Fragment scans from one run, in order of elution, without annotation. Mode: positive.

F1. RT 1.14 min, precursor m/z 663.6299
m/z 607.296/100  551.234/74  552.272/31  495.236/23  608.278/21  496.205/17  551.414/15  607.805/9  553.301/8  644.601/6  643.932/5  618.874/5  565.189/5  496.814/4  660.310/4  335.083/4  458.993/4  606.863/4  647.315/4  609.198/4  608.540/4  626.861/4  552.438/4  550.816/3  625.995/3  567.710/3  497.296/3  627.809/3.

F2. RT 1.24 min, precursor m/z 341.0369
m/z 322.164/100  321.221/98  323.139/70  279.166/66  213.135/59  306.086/49  207.030/39  243.068/38  297.214/37  109.016/35  265.159/32  215.199/31  255.943/31  312.001/31  294.983/30  267.078/29  304.329/29  339.053/28  286.805/26  264.050/26  281.109/26  175.182/25  297.993/25  159.137/25  161.203/24  275.116/23  180.990/23  282.803/23.

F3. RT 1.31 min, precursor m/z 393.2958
m/z 268.123/100  267.117/30  269.137/26  335.270/23  374.943/12  254.102/10  148.941/9  376.309/9  182.951/8  309.032/8  270.097/8  251.162/8  198.070/7  377.066/7  348.973/7  376.109/6  215.017/6  309.279/6  235.010/6  352.039/5  377.272/5  348.148/5  372.206/5  241.073/5  223.125/5  295.220/4  209.122/4  213.107/4.

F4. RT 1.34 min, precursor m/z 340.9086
m/z 322.138/100  265.196/55  321.159/41  297.197/41  285.259/39  325.164/37  295.017/34  236.135/34  229.147/33  203.158/31  247.131/30  339.182/27  221.209/26  324.116/26  340.909/25  159.045/23  305.197/23  323.000/23  277.221/21  163.178/21  243.130/21  245.065/21  323.246/20  311.087/20  299.975/20  306.144/20  141.051/19  326.102/19.

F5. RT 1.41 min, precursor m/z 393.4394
m/z 268.105/100  269.132/32  335.070/21  375.226/20  376.220/19  267.133/19  199.043/13  374.059/11  213.080/11  377.145/9  343.993/8  251.053/7  372.407/7  134.115/7  271.053/7  370.749/6  251.304/6  286.178/6  223.803/6  353.219/6  333.884/6  364.961/6  241.097/6  365.279/6  212.841/6  211.055/6  244.991/5  362.866/5.

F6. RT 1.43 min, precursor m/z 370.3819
m/z 351.234/100  352.186/70  129.078/52  353.101/42  354.118/42  355.035/40  228.107/36  195.129/35  149.157/35  259.143/34  329.044/34  323.189/32  313.047/32  358.744/31  227.147/31  269.281/30  191.076/30  307.168/27  311.136/26  267.928/24  326.115/24  258.134/23  315.204/23  133.171/22  270.190/22  123.107/20  205.210/19  299.151/19.

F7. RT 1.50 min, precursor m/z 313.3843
m/z 295.244/100  257.308/62  271.003/59  267.046/40  283.826/36  294.998/34  227.993/31  159.116/29  268.981/28  277.023/28  293.877/25  172.085/25  290.842/25  173.115/22  279.106/22  166.037/21  297.367/20  251.939/20  130.959/19  293.364/19  133.101/19  284.178/19  255.928/19  226.147/18  125.146/18  282.835/18  208.960/18  227.195/18.

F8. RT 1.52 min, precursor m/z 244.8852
m/z 215.081/100  201.065/33  186.168/33  225.106/28  198.048/17  209.128/17  217.062/15  187.150/11  227.084/11  216.081/10  225.991/10  120.080/9  199.096/9  226.186/6  145.031/5  118.959/4  128.928/4  231.272/4  200.232/4  173.052/3  171.022/3  171.865/3  214.022/3  212.084/3  149.084/3  183.078/3.

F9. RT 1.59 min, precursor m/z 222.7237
m/z 162.988/100  181.086/55  203.039/51  192.997/27  166.960/25  198.928/24  111.128/18  195.015/13  199.237/13  179.093/11  205.084/10  176.959/10  191.021/9  133.019/8  107.022/5  163.928/5  135.116/4  162.053/4.

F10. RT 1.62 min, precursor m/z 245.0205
m/z 215.120/100  201.127/44  225.076/42  227.111/38  120.096/20  209.109/12  216.070/12  199.053/11  149.051/9  197.022/7  127.990/6  173.116/6  174.877/5  226.077/5  205.160/5  187.020/4  171.104/4  228.231/4  198.028/4  216.906/4  200.084/4  143.897/3.

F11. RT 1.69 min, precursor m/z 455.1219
m/z 393.048/100  394.044/83  436.069/71  437.044/55  394.987/54  165.059/41  418.083/38  392.087/35  419.117/28  355.041/24  378.042/19  397.004/18  395.981/15  421.033/14  438.112/13  352.983/11  435.004/11  439.026/9  377.043/7  351.994/7  391.037/6  360.085/6  411.040/5  435.450/5  338.958/5  365.999/5  420.003/4  379.053/4.

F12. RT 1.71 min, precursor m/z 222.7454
m/z 111.103/100  177.113/82  153.022/64  203.035/44  210.834/42  178.896/37  178.177/37  162.988/35  146.898/24  165.085/22  205.146/20  119.080/14  144.990/12  193.052/11  174.958/9  135.048/7  205.924/6.

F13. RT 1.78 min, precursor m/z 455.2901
m/z 393.063/100  436.050/72  394.037/69  395.021/62  437.067/56  355.055/38  418.057/34  396.995/28  165.075/28  392.098/28  438.042/22  421.043/15  378.051/15  419.056/13  439.111/11  352.992/11  369.037/10  352.025/6  410.059/6  351.112/6  427.971/5  435.705/5  396.058/5  409.015/5  420.159/5  368.067/5  254.929/5  338.923/4.

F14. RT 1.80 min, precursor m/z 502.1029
m/z 439.087/100  377.074/37  440.085/26  302.010/23  320.893/12  441.022/10  438.018/9  457.048/9  485.968/7  484.941/7  400.023/6  348.730/5  484.216/5  378.195/5  483.897/5  456.059/4  422.143/4  459.917/4  472.241/4  482.744/4  480.084/4  408.431/4  291.130/4  457.955/4  454.215/4  465.108/4  321.251/4  446.917/4.

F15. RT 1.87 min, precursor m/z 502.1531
m/z 439.074/100  440.012/35  377.058/32  302.067/25  319.926/24  442.935/20  441.059/19  472.919/18  482.981/16  456.189/16  473.276/14  485.983/13  421.010/13  222.993/13  378.049/11  334.050/10  348.191/10  472.022/10  398.972/10  457.979/10  292.959/9  400.009/9  323.965/9  465.098/8  485.039/8  441.962/8  229.106/8  378.461/8.

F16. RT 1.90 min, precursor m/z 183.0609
m/z 141.036/100  163.098/66  142.032/41  165.090/38  135.084/35  139.095/24  172.083/21  122.991/16  116.991/15  153.180/9  166.020/9  118.016/7  121.083/6  159.896/5  180.830/4  152.924/3.

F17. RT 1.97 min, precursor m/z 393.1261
m/z 268.150/100  269.117/47  335.123/28  376.198/26  267.098/26  149.018/21  374.212/16  279.052/15  261.054/12  251.147/12  348.237/11  198.060/11  375.226/10  377.149/10  374.992/9  199.102/9  333.072/8  253.173/8  319.989/8  347.027/8  295.200/8  324.061/8  309.103/7  330.906/7  336.048/7  227.105/7  258.983/6  287.093/6.

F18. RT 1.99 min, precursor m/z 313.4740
m/z 295.135/100  200.013/59  243.887/54  129.960/54  254.052/52  228.205/51  209.111/48  299.898/46  240.111/46  266.943/45  267.924/45  103.114/43  277.215/42  311.745/41  296.082/40  270.104/37  253.139/37  280.061/36  257.233/36  252.803/35  264.878/35  255.987/34  153.009/34  309.149/34  272.032/31  123.129/30  179.068/30  294.143/28.

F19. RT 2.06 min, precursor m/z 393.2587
m/z 268.134/100  269.122/37  148.999/20  267.085/19  335.162/14  376.285/10  279.108/10  350.244/9  375.185/8  281.046/7  373.147/6  199.161/6  346.088/6  374.058/6  259.006/6  250.084/6  251.148/6  291.166/5  155.008/5  365.334/5  279.867/5  374.921/5  193.152/5  282.084/5  323.162/5  173.092/5  353.010/4  322.087/4.

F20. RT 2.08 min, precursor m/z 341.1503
m/z 322.156/100  323.237/38  198.015/32  109.086/30  298.199/29  265.183/27  295.206/27  321.254/27  217.140/26  243.108/25  218.033/23  277.055/20  121.118/20  286.944/19  295.923/18  325.230/17  323.028/17  279.172/17  279.967/16  324.068/15  269.022/15  264.180/15  268.244/15  263.121/14  271.197/13  262.867/13  321.033/13  163.182/12.

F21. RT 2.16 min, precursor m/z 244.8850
m/z 215.153/100  209.092/48  201.094/45  120.092/37  225.090/32  186.223/31  227.083/31  217.117/30  197.101/28  187.118/26  199.101/22  216.086/21  184.988/11  212.835/10  173.078/10  180.981/8  203.115/7  226.126/7  221.834/6  198.182/6  150.985/5  132.974/5  225.229/4  133.120/4  197.897/4  200.200/4  116.021/4  158.990/4.

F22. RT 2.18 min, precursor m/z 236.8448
m/z 219.066/100  217.040/92  191.073/76  176.103/50  147.015/50  207.011/46  202.971/44  189.029/43  175.105/35  167.077/29  159.049/28  193.042/25  173.053/23  121.089/23  209.022/21  153.002/20  117.970/18  167.937/18  151.026/17  135.009/16  162.976/16  205.131/15  213.977/15  161.206/13  199.088/13  149.010/13  218.076/12  205.913/11.

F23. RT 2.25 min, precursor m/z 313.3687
m/z 271.111/100  256.043/79  295.220/63  211.024/49  257.182/47  169.087/46  295.910/45  227.121/43  175.141/42  109.144/41  252.011/41  220.991/41  214.130/40  239.113/39  291.961/39  253.951/37  235.147/37  296.276/37  108.108/37  143.991/35  289.019/35  191.838/33  240.053/31  284.085/31  286.111/30  255.055/28  297.740/28  269.961/27.

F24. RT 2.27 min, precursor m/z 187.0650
m/z 166.996/100  157.025/59  163.890/55  143.896/42  158.145/33  140.990/22  121.020/21  144.853/4  135.949/4.

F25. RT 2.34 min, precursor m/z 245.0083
m/z 215.100/100  225.095/72  201.101/46  209.065/42  227.133/36  216.144/23  186.181/22  161.117/19  173.037/16  120.118/15  199.220/15  217.164/14  197.197/13  197.004/10  175.147/9  157.117/7  207.060/6  131.038/6  183.134/6  135.053/6  226.207/5  225.933/5  169.125/5  170.990/5  223.002/5  228.115/4  223.938/4  185.146/4.

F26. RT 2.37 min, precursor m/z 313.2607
m/z 267.175/100  271.059/82  293.107/72  297.135/69  268.057/66  212.083/60  295.879/49  295.025/49  257.117/45  237.834/45  272.040/43  253.010/42  276.995/42  144.960/41  148.999/41  238.211/40  295.219/39  202.959/39  121.053/38  253.312/38  133.169/36  151.046/35  291.889/35  223.088/35  255.995/34  239.116/31  165.103/31  279.209/29.

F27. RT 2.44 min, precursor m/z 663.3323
m/z 551.269/100  607.257/93  495.243/43  552.230/27  608.382/19  644.776/18  491.147/15  550.990/14  626.898/13  552.458/13  617.025/10  625.872/10  598.978/10  496.222/10  646.373/9  601.107/8  592.191/8  645.102/8  655.335/8  606.466/7  617.709/7  532.928/7  449.266/7  422.198/7  599.820/6  618.741/6  628.159/6  600.280/6.

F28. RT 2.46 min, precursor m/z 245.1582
m/z 215.091/100  225.073/27  209.170/26  201.147/22  227.125/22  187.018/11  217.007/10  120.053/10  226.097/10  200.215/8  216.097/7  161.172/6  197.046/6  186.841/6  199.052/5  123.022/5  243.147/5  175.185/4  187.214/4  228.110/4  207.834/3  234.021/3  131.022/3  183.014/3.

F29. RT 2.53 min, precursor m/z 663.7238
m/z 607.257/100  551.238/96  552.249/39  495.225/31  496.265/26  608.334/26  607.449/26  551.405/17  644.970/15  615.865/13  609.303/12  476.025/9  482.061/8  458.772/8  602.121/8  645.993/7  601.824/7  617.120/7  497.236/7  626.368/7  649.553/7  553.270/7  616.891/7  537.241/7  436.959/6  530.959/6  626.041/6  653.866/6.

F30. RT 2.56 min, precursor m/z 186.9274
m/z 109.021/100  161.968/99  153.928/88  123.142/76  162.846/62  141.085/56  108.115/54  112.989/38  143.927/31  163.123/9.

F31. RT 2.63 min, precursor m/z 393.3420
m/z 268.163/100  269.156/34  267.062/33  251.106/29  377.186/25  335.215/16  376.103/16  375.233/15  262.144/15  197.069/13  376.412/13  372.703/12  297.259/12  295.113/12  198.076/12  335.383/12  270.124/11  346.057/11  253.061/11  170.088/10  211.124/10  373.922/10  249.136/9  311.148/9  350.853/8  291.108/8  283.102/8  323.164/8.

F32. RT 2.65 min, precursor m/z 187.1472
m/z 111.049/100  166.973/99  139.186/29  169.049/28  181.959/25  115.022/24  168.108/19  149.116/17  135.989/15.

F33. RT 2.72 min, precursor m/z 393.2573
m/z 268.105/100  267.165/53  269.143/38  335.207/33  346.055/24  375.291/23  237.020/19  373.978/15  305.085/13  376.261/13  148.992/12  315.053/12  348.102/12  332.019/11  199.100/11  329.024/11  276.992/11  173.116/11  375.055/11  278.960/11  378.430/11  383.147/11  251.151/10  266.096/9  270.155/9  235.010/9  198.031/9  377.236/8.

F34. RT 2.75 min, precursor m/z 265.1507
m/z 229.118/100  245.206/32  230.114/27  247.147/21  246.135/13  246.967/11  219.029/10  234.919/9  175.178/7  247.969/7  176.959/6  161.147/6  158.974/6  263.022/5  151.166/5  204.871/5  137.123/5  164.869/5  203.030/5  236.232/4  111.059/4  186.144/4  165.182/4  123.135/4  219.897/4  149.104/4  107.959/4  205.238/4.

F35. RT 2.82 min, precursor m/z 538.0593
m/z 520.103/100  490.185/43  521.125/24  502.095/20  508.082/18  519.073/17  519.833/16  474.120/15  472.125/15  492.150/15  493.009/13  503.076/12  501.052/12  508.280/11  491.330/11  491.090/11  408.491/10  466.278/9  521.961/9  268.101/9  508.934/8  507.737/8  453.915/8  473.306/8  429.050/8  520.496/7  517.980/7  282.107/7.

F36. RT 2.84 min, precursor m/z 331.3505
m/z 313.199/100  312.040/27  152.063/23  314.180/13  218.054/12  168.967/9  268.057/6  296.158/6  233.115/6  205.183/5  277.107/5  134.124/5  107.108/5  314.911/5  255.971/5  246.062/5  286.018/4  285.106/4  288.113/4  258.043/4  170.061/4  284.897/4  280.147/4  264.015/4  189.888/4  233.897/4  164.043/4  196.961/4.

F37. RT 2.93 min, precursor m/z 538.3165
m/z 520.117/100  521.091/44  502.146/25  490.113/24  519.071/23  503.071/17  508.018/12  490.949/12  522.052/12  491.173/9  508.238/9  507.067/8  466.068/8  491.754/7  520.629/7  473.171/7  509.097/7  484.289/6  489.791/6  504.038/6  477.106/6  509.974/6  459.164/6  448.146/6  478.110/5  492.046/5  296.178/5  501.711/5.

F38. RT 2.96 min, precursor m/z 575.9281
m/z 465.094/100  435.055/34  495.122/34  511.052/34  348.007/30  447.092/28  463.106/25  483.038/25  557.012/19  433.126/18  512.999/18  558.000/17  466.028/17  419.098/16  538.086/14  464.141/13  462.755/12  464.441/12  528.036/11  539.008/10  514.132/10  556.007/10  417.134/9  493.071/9  511.809/9  348.984/8  540.026/8  540.991/8.

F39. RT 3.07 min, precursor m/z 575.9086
m/z 495.096/100  465.038/64  511.134/57  347.966/47  463.087/41  464.110/37  477.035/31  528.999/31  556.202/30  466.075/29  348.990/28  424.954/26  484.084/25  558.910/24  538.020/23  496.040/22  447.043/20  547.219/19  557.335/18  510.056/18  512.829/17  493.076/17  511.929/17  433.109/17  513.233/17  539.069/16  528.396/16  478.000/15.

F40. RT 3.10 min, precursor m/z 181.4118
m/z 109.074/100  163.070/28  161.019/12  124.053/3.

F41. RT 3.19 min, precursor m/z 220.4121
m/z 202.008/100  175.178/92  111.053/76  203.773/69  199.802/59  212.866/40  163.146/28  175.895/24  200.037/18  161.083/18  148.049/10  185.074/5.

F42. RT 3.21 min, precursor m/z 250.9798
m/z 233.084/100  231.987/56  209.027/36  215.083/24  168.042/23  231.020/22  191.003/21  161.049/20  205.100/19  167.115/17  131.066/16  158.147/15  226.821/14  207.803/13  139.090/12  169.002/11  221.036/11  194.963/10  120.957/10  148.953/10  187.048/9  174.897/9  132.053/9  222.872/9  119.086/8  203.928/8  177.022/7  236.991/7.

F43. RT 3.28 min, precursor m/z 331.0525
m/z 313.141/100  314.047/23  169.095/16  311.136/14  312.057/10  271.107/8  225.021/7  267.033/7  286.012/7  219.209/6  297.043/6  314.941/6  307.709/6  237.245/5  238.057/4  311.379/4  289.111/4  317.025/4  267.959/4  284.016/4  273.167/4  294.025/4  279.928/4  178.972/3  284.857/3  227.044/3  211.245/3  301.373/3.

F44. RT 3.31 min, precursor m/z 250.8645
m/z 233.077/100  214.999/42  205.051/17  165.033/17  173.166/17  221.123/14  230.964/11  138.952/9  219.040/8  190.990/8  187.079/8  208.022/8  207.098/8  162.049/6  229.981/6  235.958/6  232.257/6  189.042/6  163.084/5  232.004/4  175.022/4  184.991/4  226.742/4  141.115/4  135.040/3  193.087/3  246.834/3  157.053/3.

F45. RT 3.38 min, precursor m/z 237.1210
m/z 219.036/100  217.085/64  159.068/34  207.077/26  219.826/24  152.959/22  203.073/21  176.129/21  188.983/19  175.007/16  177.093/16  151.062/15  218.066/13  193.041/13  206.103/10  233.866/10  130.022/9  119.087/9  118.023/8  157.020/8  194.083/7  137.047/7  162.209/7  160.137/7  140.991/6  113.057/6  135.080/6  192.089/5.

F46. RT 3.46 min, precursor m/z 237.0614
m/z 219.085/100  217.062/64  207.083/57  189.071/52  193.060/43  191.037/33  203.050/27  218.039/22  176.165/20  159.077/20  184.987/17  118.079/16  145.022/16  160.067/15  192.103/14  166.990/11  195.050/10  190.064/10  105.077/9  185.220/9  235.011/8  149.077/8  148.052/8  204.108/8  164.178/8  156.978/8  127.116/8  174.998/8.

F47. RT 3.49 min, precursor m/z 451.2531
m/z 237.103/100  423.972/43  238.055/40  433.180/40  289.053/34  408.086/30  432.076/28  422.019/26  417.035/21  263.133/20  420.126/20  434.104/17  415.103/17  332.987/16  424.993/15  434.944/15  390.022/14  352.193/14  285.088/14  405.998/13  387.972/13  376.087/12  442.162/12  399.866/12  265.978/12  389.118/11  442.429/11  226.971/11.

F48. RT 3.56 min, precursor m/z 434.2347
m/z 416.055/100  388.007/82  417.179/80  219.053/76  386.993/69  414.984/68  389.139/64  405.183/61  237.083/61  221.196/56  403.053/50  374.128/35  411.991/34  170.048/31  398.959/28  198.051/28  374.327/28  249.005/27  407.024/27  250.020/24  251.011/22  365.084/22  329.897/22  346.266/21  425.241/21  346.027/21  418.133/21  390.084/20.

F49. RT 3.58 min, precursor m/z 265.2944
m/z 229.164/100  230.152/32  247.175/23  246.037/20  245.212/14  193.968/10  237.082/10  234.953/10  220.991/9  135.165/8  196.928/8  218.983/8  235.928/7  149.168/7  179.133/6  238.990/6  201.178/5  237.959/5  193.085/5  150.084/5  249.056/5  177.795/4  159.027/4  205.116/3  223.023/3  137.104/3  226.866/3  227.151/3.

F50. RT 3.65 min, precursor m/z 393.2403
m/z 300.077/100  375.091/37  216.048/29  361.076/24  301.095/22  343.088/9  333.110/8  362.084/5  217.086/5  376.076/5  268.183/4.

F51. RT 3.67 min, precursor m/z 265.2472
m/z 229.123/100  247.097/54  230.142/43  245.086/32  245.978/20  205.945/19  247.995/17  161.178/15  216.043/13  111.084/12  236.201/12  221.098/12  134.963/11  238.091/11  218.089/10  187.116/10  205.114/9  209.991/8  123.044/8  219.039/8  147.055/8  243.178/7  237.160/7  190.075/7  238.982/7  168.053/7  179.084/6  203.139/6.

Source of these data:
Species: Fungi
Instrument: amaZon X
Preparation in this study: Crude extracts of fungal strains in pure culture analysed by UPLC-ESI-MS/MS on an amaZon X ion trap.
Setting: root endosphere isolate
Material: crude extract of pure fungal culture
Method: UPLC-ESI-MS/MS, amaZon X
Dataset: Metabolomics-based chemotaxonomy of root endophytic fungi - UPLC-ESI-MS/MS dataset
